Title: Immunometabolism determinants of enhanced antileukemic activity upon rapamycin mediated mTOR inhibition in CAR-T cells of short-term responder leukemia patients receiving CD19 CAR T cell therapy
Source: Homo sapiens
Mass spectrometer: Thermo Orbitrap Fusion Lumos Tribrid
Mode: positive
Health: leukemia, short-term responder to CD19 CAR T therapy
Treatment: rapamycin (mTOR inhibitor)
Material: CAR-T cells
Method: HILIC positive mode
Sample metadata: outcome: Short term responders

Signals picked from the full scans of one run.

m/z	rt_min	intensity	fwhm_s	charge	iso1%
100.0869	9.78	3.2e5	29	-	-
88.0757	9.78	3.1e5	8	-	-
95.0604	9.78	2.9e5	33	-	-
210.9931	9.78	2.3e5	60	-	-
97.0760	9.78	1.9e5	36	-	-
80.9479	9.78	1.3e5	5	-	-
180.0325	9.78	1.2e5	5	-	-
102.1277	9.79	1.2e6	8	-	-
291.0623	9.79	1.1e6	5	1	9
252.0198	9.79	5.8e5	61	-	-
313.0442	9.79	5.7e5	5	-	-
158.0125	9.79	4.0e5	11	-	-
229.0038	9.79	1.6e5	9	-	-
200.0231	9.80	5.9e5	24	-	-
241.0854	9.80	4.9e5	6	1	11
86.9086	9.80	3.6e5	2	-	-
128.0818	9.80	1.2e5	16	-	-
199.9990	9.80	1.2e5	26	-	-
124.0869	9.81	5.6e5	9	-	-
329.0179	9.81	4.8e5	3	-	-
180.9785	9.81	1.4e5	7	-	-
217.1049	9.81	1.3e5	7	-	-
131.1179	9.81	1.2e5	7	-	-
154.0050	9.81	1.1e5	11	-	-
84.9113	9.82	9.1e5	4	-	-
307.0362	9.82	6.6e5	3	-	-
130.1590	9.82	4.0e5	3	1	11
162.0087	9.82	2.3e5	9	-	-
96.9218	9.82	1.8e5	3	-	-
344.9918	9.83	5.7e5	4	-	-
81.0447	9.83	5.4e5	2	-	-
194.8549	9.83	2.9e5	3	-	-
160.9014	9.83	1.7e5	2	-	-
79.9896	9.84	3.1e5	2	-	-
186.1601	9.84	2.4e5	2	-	-
122.0712	9.85	1.2e6	3	-	-
144.0478	9.85	5.0e5	4	-	-
196.9524	9.85	2.0e5	4	-	-
164.1280	9.85	1.9e5	4	-	-
277.1048	9.85	1.8e5	14	-	-
243.0014	9.86	1.3e6	5	1	10
294.9296	9.86	7.2e5	11	-	-
232.8109	9.86	3.7e5	15	-	-
340.9784	9.86	2.5e5	6	-	-
312.8450	9.86	2.2e5	8	-	-
371.1014	9.86	1.5e5	8	-	-
120.9662	9.86	1.4e5	2	-	-
312.9023	9.87	4.5e5	9	-	-
156.0785	9.87	4.5e5	9	-	-
438.9550	9.87	3.2e5	6	-	-
237.8916	9.87	3.2e5	9	-	-
394.9044	9.87	2.1e5	2	-	-
375.0981	9.87	2.0e5	2	-	-
508.7990	9.87	1.6e5	2	-	-
140.9362	9.88	9.0e5	3	-	-
114.8929	9.88	7.6e5	16	-	-
372.8293	9.88	6.1e5	8	-	-
504.8037	9.88	5.9e5	6	-	-
602.7808	9.88	3.9e5	6	-	-
408.8247	9.88	3.5e5	6	-	-
317.9238	9.88	2.9e5	7	-	-
210.8727	9.88	2.5e5	7	-	-
292.8819	9.88	1.8e5	7	-	-
96.9255	9.88	1.5e5	7	-	-
310.8476	9.89	1.2e6	6	-	-
318.9185	9.89	9.3e5	7	-	-
416.8957	9.89	5.1e5	6	-	-
222.8998	9.89	4.9e5	5	-	-
728.7985	9.89	4.9e5	4	-	-
614.8075	9.89	4.6e5	5	-	-
406.8267	9.89	4.5e5	7	-	-
314.8979	9.89	2.4e5	9	-	-
77.9263	9.89	2.4e5	5	-	-
684.7860	9.89	2.1e5	5	-	-
822.7783	9.90	1.4e6	5	1	21
506.8012	9.90	4.5e5	6	-	-
418.8538	9.90	4.4e5	5	-	-
178.2890	9.90	3.2e5	6	-	-
501.9445	9.90	3.1e5	5	-	-
826.7748	9.90	2.6e5	4	-	-
632.8191	9.90	2.2e5	3	-	-
124.9227	9.90	2.2e5	6	-	-
81.9878	9.90	2.2e5	6	-	-
322.8750	9.90	2.0e5	5	-	-
701.4096	9.90	1.5e5	8	-	-
138.6783	9.90	1.5e5	3	-	-
630.8220	9.91	1.5e6	4	-	-
122.9245	9.91	1.3e6	6	-	-
140.9363	9.91	1.1e6	3	-	-
416.8556	9.91	1.0e6	5	-	-
612.8094	9.91	8.8e5	5	-	-
516.8306	9.91	6.2e5	5	-	-
83.2228	9.91	4.5e5	5	-	-
83.2244	9.91	3.9e5	5	-	-
514.8721	9.91	3.9e5	6	-	-
236.9012	9.91	3.8e5	2	-	-
334.8688	9.91	3.6e5	3	-	-
604.7789	9.91	3.4e5	5	-	-
599.9216	9.91	2.8e5	5	-	-
374.8269	9.91	2.4e5	7	-	-
335.8686	9.91	2.2e5	8	-	-
708.8271	9.91	2.1e5	6	-	-
410.8794	9.91	2.0e5	7	-	-
199.1805	9.91	1.3e5	8	-	-
79.9897	9.92	1.3e6	5	-	-
512.8740	9.92	9.1e5	6	-	-
403.9677	9.92	8.0e5	5	-	-
178.8735	9.92	4.9e5	11	-	-
666.7598	9.92	2.5e5	6	-	-
212.8519	9.92	2.2e5	15	-	-
612.8497	9.92	2.1e5	6	-	-
503.9437	9.92	1.7e5	4	-	-
686.7853	9.92	1.7e5	5	-	-
116.8908	9.92	1.7e5	8	-	-
152.9351	9.92	1.5e5	4	-	-
219.9469	9.92	1.5e5	7	-	-
156.0421	9.93	9.5e5	9	-	-
305.9909	9.93	9.5e5	6	-	-
290.8840	9.93	7.2e5	9	-	-
94.9296	9.93	6.9e5	6	-	-
139.9415	9.93	6.5e5	6	-	-
136.9353	9.93	5.8e5	3	-	-
610.8509	9.93	4.6e5	6	-	-
210.0117	9.93	3.3e5	6	-	-
166.9507	9.93	3.3e5	6	-	-
405.9658	9.93	3.0e5	5	-	-
470.8060	9.93	2.9e5	7	-	-
415.9009	9.93	1.9e5	6	-	-
392.9064	9.94	8.4e5	8	-	-
220.9415	9.94	4.4e5	9	-	-
298.9866	9.94	4.1e5	4	-	-
189.0525	9.94	3.2e5	10	-	-
394.9044	9.94	2.1e5	3	-	-
490.8834	9.95	1.9e5	7	-	-
261.0306	9.96	6.7e5	5	-	-
120.9662	9.96	1.9e5	7	-	-
365.9203	9.96	1.2e5	5	-	-
453.1675	9.96	1.1e5	3	-	-
94.9296	9.97	6.7e5	5	-	-
233.0789	9.97	6.2e5	12	-	-
100.0869	9.97	3.0e5	2	-	-
371.1012	9.97	1.3e5	29	-	-
98.0713	9.97	1.2e5	15	-	-
223.0748	9.97	7.7e5	6	-	-
164.1281	9.97	2.0e5	5	-	-
130.1590	9.98	3.7e5	5	-	-
196.9524	9.98	2.1e5	10	-	-
265.1773	9.98	2.0e5	29	-	-
178.1227	9.99	1.2e5	27	-	-
132.1020	10.00	1.1e6	4	-	-
124.0869	10.00	5.3e5	5	-	-
162.0087	10.00	2.5e5	26	-	-
89.0345	10.00	2.2e5	4	-	-
119.0896	10.00	1.4e5	16	-	-
130.1590	10.01	3.9e5	3	-	-
102.0550	10.01	2.4e5	15	-	-
104.1070	10.01	1.2e5	22	-	-
100.0869	10.02	4.1e5	4	-	-
125.1073	10.04	5.8e5	7	-	-
194.8549	10.04	3.9e5	14	-	-
176.1395	10.04	2.0e5	13	-	-
122.0811	10.04	1.9e5	7	-	-
119.1260	10.04	1.7e5	27	-	-
160.9014	10.05	3.3e5	11	-	-
97.0760	10.07	2.1e5	10	-	-
124.0869	10.08	5.9e5	4	-	-
160.1081	10.08	5.2e5	8	-	-
139.9147	10.08	3.1e5	23	-	-
88.0757	10.08	2.9e5	4	-	-
83.0604	10.09	1.4e6	13	-	-
102.1277	10.09	1.0e6	12	-	-
89.0346	10.10	3.8e5	7	-	-
139.1230	10.10	2.1e5	27	-	-
237.0905	10.11	1.6e5	17	-	-
96.9218	10.12	1.9e5	24	-	-
217.0044	10.12	1.1e5	7	-	-
179.0486	10.13	2.9e5	7	-	-
158.1288	10.14	3.4e5	6	1	13
125.1073	10.16	7.0e5	7	-	-
86.0964	10.16	3.8e5	2	-	-
88.0757	10.16	3.5e5	6	-	-
89.0345	10.16	3.1e5	6	-	-
97.0760	10.16	2.1e5	17	-	-
266.0806	10.16	1.2e5	9	-	-
363.1696	10.17	3.2e5	8	1	18
330.9946	10.17	1.1e5	9	-	-
328.9970	10.18	6.2e5	11	-	-
122.0812	10.18	5.1e5	8	-	-
133.0318	10.18	1.3e5	6	-	-
147.0764	10.19	5.8e5	19	-	-
150.0584	10.19	4.7e5	8	-	-
116.0706	10.19	2.5e5	9	-	-
133.0972	10.19	2.3e5	7	-	-
225.0905	10.19	1.5e5	7	-	-
386.9556	10.19	1.3e5	12	-	-
220.0752	10.19	1.3e5	5	-	-
102.1277	10.20	1.0e6	18	-	-
255.0811	10.20	2.9e5	12	1	12
239.1491	10.20	1.4e5	24	-	-
81.0447	10.21	5.4e5	24	-	-
101.0709	10.21	1.4e5	27	-	-
408.1797	10.22	1.2e5	18	-	-
313.0233	10.23	9.7e5	14	-	-
95.0604	10.23	3.1e5	16	-	-
164.0069	10.23	1.2e5	25	-	-
275.0673	10.24	1.2e6	11	1	11
124.0869	10.24	6.1e5	11	-	-
332.0587	10.24	2.4e5	12	-	-
125.1073	10.25	7.5e5	7	1	10
128.0818	10.25	2.4e5	20	-	-
91.0502	10.25	2.0e5	18	-	-
210.9931	10.25	1.9e5	22	-	-
138.0914	10.25	1.6e5	25	-	-
175.0013	10.27	1.9e5	25	-	-
262.0857	10.27	1.7e5	21	-	-
446.1355	10.27	1.2e5	16	-	-
236.0782	10.28	6.3e5	9	1	10
130.1590	10.28	5.1e5	21	-	-
103.9554	10.28	1.9e5	11	-	-
375.0983	10.28	1.5e5	15	-	-
158.1539	10.28	1.5e5	27	-	-
229.0038	10.28	1.3e5	21	-	-
130.0975	10.28	1.2e5	14	-	-
288.2536	10.28	1.1e5	26	-	-
251.0697	10.29	1.8e5	12	-	-
202.2165	10.30	2.1e5	27	-	-
97.9913	10.30	1.3e5	22	-	-
228.0198	10.31	4.4e5	22	-	-
237.0706	10.31	3.6e5	9	-	-
89.0709	10.31	1.2e5	19	-	-
136.0618	10.31	1.2e5	19	-	-
118.0862	10.32	1.1e6	6	-	-
195.1227	10.32	6.5e5	28	-	-
252.0198	10.32	4.6e5	22	-	-
293.1280	10.32	1.4e5	7	-	-
197.1284	10.32	1.3e5	25	-	-
122.0811	10.33	7.6e5	12	-	-
157.9746	10.33	2.7e5	26	-	-
202.9942	10.33	1.4e5	24	-	-
200.9966	10.34	8.5e5	25	-	-
151.0965	10.34	4.5e5	32	-	-
106.0862	10.35	1.5e6	2	-	-
165.0509	10.35	4.5e5	25	-	-
152.0473	10.35	1.5e5	26	-	-
85.0284	10.35	1.5e5	4	-	-
205.9825	10.35	1.3e5	4	-	-
158.0125	10.36	4.2e5	25	-	-
139.9879	10.36	3.3e5	24	-	-
102.0550	10.36	2.7e5	22	-	-
199.9990	10.36	1.5e5	18	-	-
213.0903	10.36	1.5e5	8	-	-
663.4531	10.36	1.4e5	27	-	-
141.9834	10.36	1.2e5	24	-	-
159.9700	10.36	1.2e5	24	-	-
125.1073	10.37	7.4e5	3	-	-
124.0869	10.37	5.8e5	3	1	8
279.0387	10.37	5.5e5	6	1	9
219.0266	10.37	4.3e5	3	-	-
314.0573	10.37	4.0e5	4	1	11
114.0662	10.37	2.3e5	5	-	-
103.9553	10.37	2.0e5	6	-	-
194.1176	10.37	2.0e5	16	-	-
104.0706	10.37	1.9e5	7	-	-
239.1061	10.37	1.5e5	13	-	-
129.0658	10.37	1.5e5	21	-	-
200.0230	10.38	7.5e5	24	-	-
225.2075	10.38	5.6e5	11	1	15
383.1161	10.38	1.3e5	3	-	-
353.2435	10.38	1.3e5	3	-	-
203.0526	10.39	1.3e6	3	-	-
133.9823	10.39	2.3e5	2	-	-
190.0087	10.39	1.7e5	5	-	-
721.5058	10.39	1.5e5	25	-	-
76.0757	10.39	1.4e5	3	-	-
298.0834	10.40	1.1e6	4	-	-
297.0493	10.40	5.6e5	13	-	-
180.9785	10.40	5.2e5	5	-	-
162.9069	10.40	2.4e5	3	-	-
242.0775	10.40	2.3e5	2	-	-
129.1022	10.40	2.0e5	4	-	-
107.9668	10.40	1.8e5	2	-	-
144.9275	10.40	1.6e5	2	-	-
79.1247	10.40	1.5e5	2	-	-
186.0744	10.41	6.8e5	2	-	-
217.1048	10.41	5.8e5	4	-	-
187.1441	10.41	5.6e5	4	-	-
320.0653	10.41	4.7e5	2	-	-
125.1302	10.41	3.8e5	3	-	-
164.9300	10.41	1.6e5	2	-	-
128.9535	10.42	1.3e6	3	-	-
162.0501	10.42	1.1e6	3	-	-
344.9845	10.42	1.1e6	2	-	-
202.9692	10.42	1.1e6	3	-	-
262.9817	10.42	9.9e5	5	-	-
226.9881	10.42	9.8e5	3	-	-
638.9981	10.43	1.5e6	3	-	-
292.9600	10.43	1.4e6	4	-	-
169.0942	10.43	1.3e6	3	-	-
333.1001	10.43	1.2e6	3	-	-
326.0562	10.43	1.2e6	2	-	-
366.9752	10.43	1.0e6	3	-	-
374.9624	10.43	9.9e5	2	-	-
448.9787	10.43	6.5e5	2	-	-
297.9888	10.43	6.3e5	2	-	-
225.0348	10.43	5.8e5	2	-	-
408.9601	10.44	9.0e5	5	-	-
526.9881	10.44	6.6e5	3	-	-
269.0305	10.45	1.3e6	9	-	-
490.9633	10.45	5.4e5	3	-	-
165.0134	10.45	5.2e5	4	-	-
436.0124	10.46	1.1e6	7	-	-
664.9979	10.47	1.4e6	7	-	-
75.4458	10.47	1.2e6	7	-	-
186.9777	10.47	8.2e5	8	-	-
283.0141	10.48	1.1e6	8	-	-
324.0410	10.48	9.9e5	6	-	-
160.0345	10.49	1.4e6	6	-	-
269.9938	10.49	1.2e6	5	-	-
108.2505	10.50	1.0e6	8	-	-
108.2526	10.50	9.6e5	7	-	-
253.9744	10.50	8.4e5	4	-	-
228.0218	10.50	8.4e5	3	-	-
84.5572	10.50	7.0e5	5	-	-
173.0783	10.50	5.5e5	7	-	-
597.5126	10.51	1.5e6	6	-	-
87.7512	10.51	1.0e6	8	-	-
87.7497	10.51	9.4e5	8	-	-
128.7513	10.51	9.4e5	7	-	-
268.3936	10.51	9.0e5	5	-	-
273.8038	10.51	8.2e5	7	-	-
75.4470	10.51	8.1e5	7	-	-
600.0184	10.52	1.0e6	4	-	-
178.2879	10.52	8.5e5	6	-	-
116.0706	10.52	7.7e5	9	-	-
146.0189	10.53	8.9e5	8	-	-
543.9814	10.55	8.2e5	3	-	-
584.9834	10.55	6.7e5	2	-	-
744.0061	10.57	1.1e6	4	-	-
826.0091	10.57	9.8e5	3	-	-
538.9687	10.57	5.9e5	6	-	-
253.9847	10.57	5.8e5	3	-	-
480.9882	10.58	1.2e6	3	-	-
562.9907	10.58	9.0e5	2	-	-
644.9938	10.58	5.0e5	2	-	-
803.0038	10.58	2.9e5	6	-	-
135.0028	10.58	2.5e5	5	-	-
295.0008	10.59	5.3e5	2	-	-
290.0787	10.59	3.2e5	3	-	-
92.0369	10.59	2.9e5	21	-	-
81.0447	10.60	5.5e5	7	-	-
359.1243	10.60	2.2e5	4	-	-
448.9787	10.61	6.2e5	7	-	-
133.9825	10.62	1.3e6	7	-	-
102.1277	10.62	6.8e5	14	-	-
335.1099	10.62	1.9e5	4	-	-
179.0906	10.62	1.3e5	5	-	-
721.0017	10.63	1.0e6	7	1	12
366.9754	10.63	7.9e5	7	-	-
271.9730	10.63	3.3e5	6	-	-
292.9600	10.64	1.3e6	8	-	-
202.9693	10.64	7.2e5	9	-	-
461.9949	10.64	5.4e5	7	-	-
426.9876	10.64	4.8e5	7	-	-
543.9987	10.64	3.0e5	4	-	-
312.0045	10.64	2.7e5	4	-	-
286.9706	10.64	2.1e5	5	-	-
297.9888	10.64	1.5e6	7	-	-
374.9625	10.64	8.7e5	9	-	-
226.9880	10.64	7.2e5	8	-	-
379.9917	10.64	3.2e5	6	-	-
140.1046	10.64	2.8e5	7	-	-
508.9905	10.64	2.7e5	6	-	-
362.9574	10.64	2.4e5	5	-	-
147.9983	10.64	2.4e5	6	-	-
164.9301	10.64	2.3e5	4	-	-
167.0896	10.64	1.4e5	17	-	-
128.9535	10.65	9.3e5	8	-	-
344.9845	10.65	8.8e5	7	-	-
262.9817	10.65	7.5e5	9	-	-
162.0137	10.65	3.3e5	6	-	-
104.9981	10.65	2.8e5	5	-	-
280.9544	10.65	2.8e5	7	-	-
192.0243	10.65	1.7e5	3	-	-
329.1569	10.65	1.6e5	3	-	-
444.9603	10.65	1.5e5	4	-	-
385.1831	10.65	1.4e5	3	-	-
83.0604	10.66	1.1e6	10	-	-
173.0785	10.66	4.5e5	22	-	-
326.0199	10.66	2.7e5	5	-	-
244.0173	10.66	1.8e5	5	-	-
216.0996	10.66	1.8e5	4	-	-
265.1774	10.66	1.7e5	19	-	-
261.1310	10.67	2.7e5	19	-	-
584.0288	10.67	1.9e5	2	-	-
338.0200	10.68	1.3e6	3	1	12
437.0232	10.68	1.1e6	3	1	8
74.0964	10.68	8.2e5	10	-	-
420.0231	10.68	7.4e5	3	-	-
519.0256	10.68	5.0e5	2	1	39
422.0324	10.68	3.6e5	3	-	-
